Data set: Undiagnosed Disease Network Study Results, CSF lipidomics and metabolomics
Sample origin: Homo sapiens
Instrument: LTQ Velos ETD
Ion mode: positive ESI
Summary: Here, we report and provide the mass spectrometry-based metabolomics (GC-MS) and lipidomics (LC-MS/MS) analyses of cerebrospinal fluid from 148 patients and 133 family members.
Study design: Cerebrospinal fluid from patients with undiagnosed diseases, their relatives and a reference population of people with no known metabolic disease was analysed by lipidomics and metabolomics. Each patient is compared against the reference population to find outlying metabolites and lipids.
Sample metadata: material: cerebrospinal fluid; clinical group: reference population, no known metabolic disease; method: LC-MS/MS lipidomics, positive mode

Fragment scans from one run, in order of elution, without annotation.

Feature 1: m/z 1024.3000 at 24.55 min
310.378|457
681.622|68
769.456|668
777.526|79
779.526|328
802.984|129
841.788|321
848.302|96
853.603|249
939.343|704
964.778|999
973.017|194
986.402|187
987.898|126
996.960|230
1004.690|69
1006.140|576

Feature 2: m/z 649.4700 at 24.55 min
147.117|29
189.164|18
190.168|11
291.115|17
292.119|13
347.178|77
348.182|89
349.185|15
385.230|21
386.234|32
403.240|17
404.244|24
441.293|115
442.297|257
443.299|66
592.402|86
593.405|34
649.467|999

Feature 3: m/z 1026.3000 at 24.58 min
281.119|365
408.501|318
715.471|444
803.951|341
825.300|355
840.585|875
908.965|489
911.531|335
912.730|261
962.366|308
964.074|668
966.323|817
967.010|372
968.440|705
977.411|611
980.704|560
988.907|545
995.583|434
997.687|589
1003.834|647
1007.720|999
1008.817|962

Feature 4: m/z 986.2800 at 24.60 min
281.038|425
282.044|392
283.024|603
284.005|279
285.021|220
355.056|248
356.108|259
357.092|474
358.088|268
359.039|217
429.080|293
430.127|459
431.089|999
432.095|770
433.106|632
504.137|262
505.107|768
506.153|634
507.109|652
508.100|266
968.344|307
969.281|223

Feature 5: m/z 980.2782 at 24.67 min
147.066|242
149.045|829
207.033|209
221.085|999
222.086|245
225.043|505
239.095|274
266.999|162
281.052|939
282.052|384
285.010|279
299.062|679
300.062|201
341.018|807
342.019|451
355.070|770
356.072|379
359.029|589
360.030|317
415.038|340
416.037|242
430.089|164

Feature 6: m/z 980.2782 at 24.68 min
147.066|229
149.045|690
167.055|72
207.033|192
209.013|60
221.085|856
225.043|499
239.095|232
267.000|130
281.052|999
285.010|260
295.103|52
299.062|631
326.967|113
341.018|937
344.976|140
355.071|839
359.029|619
400.986|172
415.037|396
429.090|197
475.004|79

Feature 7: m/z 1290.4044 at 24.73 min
673.344|278
720.268|809
837.870|617
895.683|105
995.193|679
1140.936|999
1141.616|225
1161.956|206
1189.232|107
1206.201|690
1208.836|416
1231.057|416
1233.271|565
1239.663|397
1243.120|259
1249.264|121
1259.741|473
1261.046|298
1275.340|641

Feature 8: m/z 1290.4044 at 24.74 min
624.810|225
720.638|264
860.833|115
944.503|135
1063.216|104
1104.168|335
1132.593|326
1202.061|188
1205.283|421
1206.056|306
1229.805|999
1231.718|440
1232.333|220
1239.983|241
1244.726|238
1261.266|183
1272.006|435

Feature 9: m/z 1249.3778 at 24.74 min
198.024|55
223.064|129
237.080|999
238.080|296
239.076|222
292.924|64
317.238|60
341.199|61
341.876|71
364.335|66
372.358|59
377.459|70
522.948|65
601.076|67
699.708|73
855.067|71
858.026|94
984.233|73
1134.407|87
1136.075|77

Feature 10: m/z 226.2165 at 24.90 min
86.116|735
100.111|999
123.099|171
141.089|489
150.167|141
166.099|827
167.168|566
168.183|255
169.172|69
184.200|119
184.937|54
208.154|195
209.235|73

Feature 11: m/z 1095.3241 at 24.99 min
310.084|168
428.995|212
481.481|490
787.658|600
829.777|148
946.723|94
1033.808|247
1036.830|301
1038.819|444
1050.205|220
1053.792|999
1057.541|719
1066.546|219
1075.894|887
1077.022|123
1078.325|945
1082.561|155

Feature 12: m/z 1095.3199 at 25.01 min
465.454|345
563.553|421
625.399|287
640.557|94
703.599|335
750.705|697
785.785|165
787.987|95
812.621|433
826.343|412
849.411|155
877.329|118
879.262|447
909.381|110
995.107|281
1010.775|539
1035.412|653
1058.082|430
1074.918|999
1075.814|727
1077.476|959
1078.378|193

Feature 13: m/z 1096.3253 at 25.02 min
429.215|56
508.192|77
824.494|44
882.886|58
915.770|52
1037.818|91
1039.661|999
1040.270|105
1040.971|52
1057.318|61
1057.972|105
1076.051|257
1076.867|62
1078.854|65
1080.080|223
1082.031|84

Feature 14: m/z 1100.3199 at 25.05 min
310.939|81
313.351|113
673.155|184
731.440|245
732.219|648
755.616|87
774.518|81
796.432|123
816.722|71
882.657|106
916.865|148
994.843|184
1039.864|144
1040.783|999
1041.751|791
1042.564|156
1050.710|71
1067.037|184
1074.990|379
1077.892|184
1082.955|281
1085.701|113

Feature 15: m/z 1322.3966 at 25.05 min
163.061|51
207.069|63
223.064|142
237.080|999
238.080|184
311.099|61

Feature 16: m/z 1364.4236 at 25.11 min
461.127|109
679.019|96
726.377|391
787.887|110
823.663|110
903.864|142
1037.750|276
1059.035|110
1083.876|275
1121.965|357
1130.471|215
1178.124|449
1193.779|211
1214.601|243
1216.010|130
1264.625|633
1292.096|128
1302.719|136
1309.941|365
1321.018|224
1326.716|500
1346.990|999

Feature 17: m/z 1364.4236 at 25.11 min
470.102|158
757.398|220
878.530|172
971.024|181
983.941|222
1013.099|391
1106.068|183
1177.419|273
1188.233|169
1192.808|175
1216.212|627
1248.375|148
1278.725|373
1279.551|295
1290.644|244
1304.143|340
1314.138|191
1322.116|226
1339.620|223
1345.737|999
1347.260|277
1355.201|229

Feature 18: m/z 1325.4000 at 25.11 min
112.986|65
213.197|60
223.063|104
226.080|64
237.080|999
238.080|392
239.077|164
279.238|62
419.201|63
575.034|59
629.674|59
678.141|68
820.217|69
906.042|60
1058.868|64
1095.222|74
1133.973|70
1249.141|60

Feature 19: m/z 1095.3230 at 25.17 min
568.135|165
640.801|147
700.463|173
787.563|891
924.930|93
941.979|224
961.782|112
983.380|141
1007.891|198
1023.533|128
1025.045|113
1037.790|216
1053.503|307
1057.940|147
1061.829|211
1066.424|262
1074.964|854
1076.055|214
1077.732|301
1079.060|999
1080.098|210
1080.818|100

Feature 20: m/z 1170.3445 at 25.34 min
465.045|140
520.114|215
523.156|100
823.589|120
889.706|155
891.279|228
896.762|205
915.875|244
924.801|163
1028.238|176
1044.452|178
1056.996|99
1058.518|162
1070.928|332
1090.221|145
1111.344|169
1113.692|245
1124.776|223
1130.036|187
1151.290|184
1153.178|999
1153.931|197

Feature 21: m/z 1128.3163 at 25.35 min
147.066|251
149.045|872
207.032|269
221.085|988
222.084|230
225.043|725
239.095|384
266.999|260
281.052|999
282.052|289
285.010|447
299.062|624
300.061|220
341.018|914
342.018|427
355.070|913
356.070|602
359.029|508
360.029|154
400.986|253
415.038|249
429.088|197

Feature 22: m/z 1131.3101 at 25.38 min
267.039|108
281.056|289
282.100|186
283.097|117
325.993|116
341.153|294
342.145|134
343.057|122
355.052|860
356.054|668
357.099|502
358.130|172
429.082|999
430.077|919
431.121|760
432.035|395
503.156|207
504.168|220
505.225|197
506.203|111
1113.831|182
1114.470|407

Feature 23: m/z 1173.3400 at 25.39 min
262.224|663
668.521|283
920.724|999
982.722|654
1014.511|453
1084.061|577
1085.170|436
1088.511|849
1113.259|730
1115.759|131
1170.733|390

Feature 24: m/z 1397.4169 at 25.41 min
163.061|70
207.068|58
223.064|108
225.042|67
237.080|999
238.079|196
239.075|106
311.098|48
916.473|57
1034.482|44
1103.155|46
1206.105|50

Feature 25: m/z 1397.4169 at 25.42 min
207.070|67
223.063|109
225.043|40
237.080|999
238.080|207
311.097|43
975.947|45

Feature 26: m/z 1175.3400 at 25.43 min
548.267|216
549.295|190
729.256|162
795.355|154
871.875|201
874.946|403
904.193|999
964.213|338
1011.060|92
1042.951|193
1059.791|396
1074.078|155
1075.221|907
1101.881|291
1111.958|421
1115.692|545
1117.494|310
1126.563|278
1131.236|304
1133.065|319
1157.254|868
1161.417|298

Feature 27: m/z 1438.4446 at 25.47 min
336.213|173
839.610|251
962.851|256
1088.750|217
1100.729|597
1103.912|289
1134.042|356
1171.111|535
1173.382|271
1254.126|217
1288.805|227
1289.897|358
1308.996|222
1350.928|398
1354.362|340
1376.395|674
1379.984|181
1399.212|344
1404.296|185
1409.890|210
1420.889|307
1421.538|999

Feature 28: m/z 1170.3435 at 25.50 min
1015.912|147
1021.660|85
1033.932|102
1047.526|146
1066.936|276
1069.337|89
1086.126|258
1089.358|380
1111.379|460
1113.293|707
1115.107|299
1115.942|271
1118.785|107
1126.726|304
1128.018|409
1132.618|249
1142.550|356
1153.576|999

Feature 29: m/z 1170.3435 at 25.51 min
399.050|169
479.514|362
539.357|453
544.704|116
562.367|225
802.620|266
837.522|145
974.776|215
998.204|325
1029.848|347
1045.299|139
1051.109|145
1062.941|213
1071.024|378
1110.814|206
1111.425|172
1112.909|353
1113.890|657
1114.900|568
1135.686|199
1152.194|999
1153.281|445

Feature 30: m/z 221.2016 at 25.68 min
59.088|75
122.980|72
133.162|50
147.144|134
150.066|114
159.195|77
161.146|456
162.061|397
163.136|167
165.167|367
179.146|469
193.062|231
203.169|999
204.162|585
209.061|73

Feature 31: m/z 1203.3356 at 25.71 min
147.066|245
149.045|587
207.033|199
221.085|999
222.086|117
225.043|472
239.095|216
267.001|177
281.051|677
282.052|237
285.011|310
299.062|507
300.063|163
341.018|741
342.020|248
355.071|640
356.070|224
359.028|460
360.033|176
400.983|125
401.985|113
415.037|184

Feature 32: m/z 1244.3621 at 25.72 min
372.298|243
475.095|330
749.646|438
813.870|514
877.701|116
902.198|796
939.563|999
1017.562|490
1095.264|390
1117.864|263
1163.068|248
1209.236|366
1213.741|319
1216.008|340
1227.211|833
1227.962|159
1238.689|353

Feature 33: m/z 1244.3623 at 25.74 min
987.950|90
1112.618|571
1124.311|221
1159.883|371
1184.845|308
1205.459|396
1207.885|226
1212.473|139
1225.845|999
1226.945|662

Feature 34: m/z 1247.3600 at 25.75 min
375.961|119
445.324|82
650.473|394
759.488|175
913.191|349
1054.787|253
1104.937|449
1131.298|228
1160.023|97
1200.036|459
1206.715|99
1210.957|136
1211.873|234
1212.816|219
1224.103|281
1228.879|999

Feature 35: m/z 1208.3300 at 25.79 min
112.916|493
118.902|471
121.066|545
180.176|474
239.798|507
239.812|527
240.043|537
346.908|466
458.389|652
477.289|679
483.044|698
491.215|572
494.545|647
526.179|610
619.114|709
674.098|539
674.201|572
762.554|588
1059.630|572
1131.279|638
1193.269|999

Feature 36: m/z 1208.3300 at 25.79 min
281.113|436
282.100|267
283.061|228
341.059|205
342.069|259
355.092|521
356.171|492
357.085|778
358.069|412
359.079|311
429.097|490
430.096|840
431.115|999
432.178|649
433.136|519
434.164|204
504.096|300
505.065|681
506.096|498
507.155|450
1190.160|306
1191.293|595

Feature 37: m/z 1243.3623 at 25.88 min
785.101|109
797.228|90
873.692|65
929.901|99
996.961|72
1032.047|97
1033.746|66
1036.706|78
1082.834|116
1084.218|87
1112.112|134
1113.215|76
1122.795|69
1184.156|76
1190.758|69
1208.678|128
1209.312|97
1213.846|169
1214.985|77
1216.681|202
1226.000|999
1226.991|858

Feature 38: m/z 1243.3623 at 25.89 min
147.076|299
148.056|311
169.114|400
192.835|296
283.320|297
315.206|369
364.436|365
416.947|286
429.239|295
670.254|290
736.564|359
759.953|353
870.082|411
888.222|324
1079.158|323
1124.674|354
1220.986|356
1224.917|999

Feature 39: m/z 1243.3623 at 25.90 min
1093.460|138
1111.006|51
1157.733|59
1183.098|78
1184.125|75
1185.181|86
1213.016|47
1225.031|999
1225.984|793
1234.792|45

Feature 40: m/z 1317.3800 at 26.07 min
972.724|788
1051.144|971
1130.176|999
1156.674|966
1161.794|291
1216.260|372
1257.982|763
1273.058|311
1276.017|851
1280.080|260

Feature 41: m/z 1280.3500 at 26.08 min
281.050|347
282.115|140
283.034|176
327.022|138
341.064|199
342.093|130
343.021|235
355.045|999
356.072|667
357.141|601
358.115|222
429.074|814
430.071|647
431.089|705
432.078|279
503.122|325
504.083|329
505.084|528
506.130|185
507.193|100
579.148|100
1262.969|446

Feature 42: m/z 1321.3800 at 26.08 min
500.675|205
678.127|352
895.077|350
985.609|116
1233.060|128
1234.138|222
1239.312|172
1261.701|404
1262.487|223
1264.577|999
1265.281|109
1268.302|210
1269.917|84
1272.790|317
1276.257|325
1288.900|75
1303.109|632
1304.305|305
1305.100|147

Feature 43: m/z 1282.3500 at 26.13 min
281.043|366
282.112|264
283.109|256
343.138|298
355.178|831
356.039|737
357.033|999
358.058|384
359.117|320
429.151|598
430.173|516
431.112|868
432.142|439
433.145|199
503.137|264
504.187|254
505.176|572
506.248|281
507.278|187
508.258|179
1264.216|153
1265.280|526

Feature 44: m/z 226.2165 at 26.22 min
86.107|941
100.092|999
123.160|231
126.153|67
141.099|686
150.179|192
155.122|53
166.126|869
167.124|612
168.179|312
169.174|85
184.145|81
185.005|55
209.172|107

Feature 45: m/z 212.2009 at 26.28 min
58.030|46
86.092|999
136.154|44
141.121|393
152.111|306
153.179|130
154.171|168
155.189|62
169.216|72
170.162|107
194.178|163
195.150|115
212.197|724

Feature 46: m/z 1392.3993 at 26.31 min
658.925|198
786.588|234
1054.848|134
1060.286|327
1157.298|407
1223.974|269
1243.441|202
1325.872|275
1334.306|999
1335.041|267
1346.167|152
1349.361|284
1356.567|171
1374.438|366
1375.126|432
1376.186|88

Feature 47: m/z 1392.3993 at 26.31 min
768.921|292
973.876|280
1297.173|108
1306.799|105
1327.165|494
1328.643|999
1329.482|232
1332.163|95
1345.293|239
1348.711|103
1356.460|137
1375.150|794

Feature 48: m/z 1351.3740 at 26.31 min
147.066|285
149.045|832
207.033|309
221.085|993
222.085|164
225.043|713
239.096|318
266.999|281
281.051|999
282.053|242
285.010|423
299.062|574
300.061|184
341.018|628
342.019|186
344.976|211
355.070|642
356.072|226
359.030|504
360.030|164
400.985|195
415.038|164

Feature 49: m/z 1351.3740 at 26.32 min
147.066|196
149.045|770
207.032|247
209.013|151
221.085|999
225.043|726
239.095|243
266.999|246
281.052|918
282.053|267
285.010|492
299.062|501
326.965|170
341.018|739
342.018|183
344.976|170
355.071|672
356.072|190
359.029|459
360.029|208
400.983|162
415.040|179

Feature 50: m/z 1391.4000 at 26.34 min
776.660|294
1035.538|751
1071.255|120
1191.816|432
1196.789|440
1256.081|114
1296.015|583
1306.390|446
1334.142|217
1358.012|166
1371.259|207
1372.834|999

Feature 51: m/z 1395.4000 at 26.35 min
996.987|703
1060.870|268
1142.957|311
1262.405|572
1263.786|218
1279.731|999
1325.970|619
1330.307|729
1360.456|483
1378.553|773

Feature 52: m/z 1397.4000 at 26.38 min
535.560|323
769.563|264
776.578|667
1062.874|274
1079.508|714
1111.041|420
1138.888|309
1144.813|829
1187.434|480
1267.391|405
1306.021|381
1309.142|331
1312.633|646
1337.260|420
1339.488|608
1347.428|256
1350.631|277
1357.119|263
1369.043|999
1372.040|846
1378.912|777
1379.881|517

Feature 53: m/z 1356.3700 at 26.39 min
281.045|281
282.009|130
327.004|192
341.020|238
341.985|230
343.083|303
344.011|160
355.062|662
356.162|639
357.109|777
358.100|247
359.087|174
429.094|495
430.142|687
431.042|999
432.110|790
433.124|302
504.123|196
505.052|514
506.123|510
1338.824|306
1339.470|281

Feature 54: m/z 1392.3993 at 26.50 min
1046.065|160
1056.134|231
1059.093|171
1070.151|149
1161.260|153
1198.978|133
1236.224|130
1243.532|166
1261.436|255
1302.723|266
1325.851|155
1332.944|233
1334.021|164
1341.923|189
1347.191|196
1351.395|252
1358.243|129
1372.342|171
1375.123|999
1376.146|869
1376.879|198
1384.233|348

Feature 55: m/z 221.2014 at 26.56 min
59.040|72
109.089|44
111.135|47
133.166|70
137.086|81
138.151|96
147.047|68
151.199|71
161.152|529
162.011|324
165.192|161
173.100|122
178.215|46
179.144|185
182.934|44
193.073|245
193.837|49
203.223|999
204.226|685
209.091|126

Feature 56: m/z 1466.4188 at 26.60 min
838.529|343
895.363|276
1014.620|454
1355.215|999
1406.119|886
1409.656|585
1448.802|173
1450.041|848
1464.826|341

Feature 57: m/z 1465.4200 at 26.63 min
616.636|129
725.551|746
935.534|162
1059.318|527
1080.299|265
1160.145|563
1163.245|503
1229.827|214
1332.648|145
1348.149|999
1380.279|179
1392.231|143
1399.759|229
1407.110|496
1409.066|234
1411.460|404
1414.749|363
1446.159|173
1447.153|417
1449.557|854

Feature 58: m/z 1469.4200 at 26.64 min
535.840|247
634.919|301
742.873|514
743.879|227
909.577|329
1085.787|357
1099.898|687
1105.194|600
1242.135|467
1302.166|169
1307.265|186
1341.100|412
1408.488|577
1409.163|219
1415.518|492
1422.033|181
1425.973|440
1439.908|273
1447.403|340
1450.319|999
1451.029|541
1452.205|486

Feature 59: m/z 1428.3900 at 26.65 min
325.066|153
341.036|389
341.961|221
343.021|210
355.022|999
356.145|445
357.000|500
358.125|268
361.017|128
417.124|164
429.009|973
430.063|773
431.120|722
432.116|388
433.104|166
503.087|408
504.207|342
505.079|457
506.205|145
1394.949|135
1410.405|144
1411.252|211

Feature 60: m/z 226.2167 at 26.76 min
100.124|449
141.116|260
150.156|88
155.180|26
166.156|404
167.161|281
168.173|147
169.197|51
180.153|21
184.142|33
185.018|23
208.194|109
226.219|999

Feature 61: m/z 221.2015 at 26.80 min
133.177|222
136.179|238
149.131|60
155.173|71
159.199|93
161.073|320
162.011|362
163.183|50
165.162|160
173.178|139
175.202|179
178.220|69
179.078|155
185.038|50
193.074|277
203.099|999
204.175|444
209.058|84

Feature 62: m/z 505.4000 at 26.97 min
253.078|268
281.070|51
282.144|43
283.098|46
284.088|46
411.246|57
417.290|125
420.074|66
421.155|54
445.400|113
446.303|91
447.306|213
461.264|60
462.969|73
469.447|49
470.399|45
487.360|553
488.405|306
497.021|999

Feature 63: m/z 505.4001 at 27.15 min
253.026|218
268.998|49
281.132|113
283.169|88
417.084|117
420.198|49
429.318|50
434.340|41
445.142|136
446.185|83
447.177|154
459.208|47
469.298|77
487.303|399
488.349|999
496.811|735
497.452|237
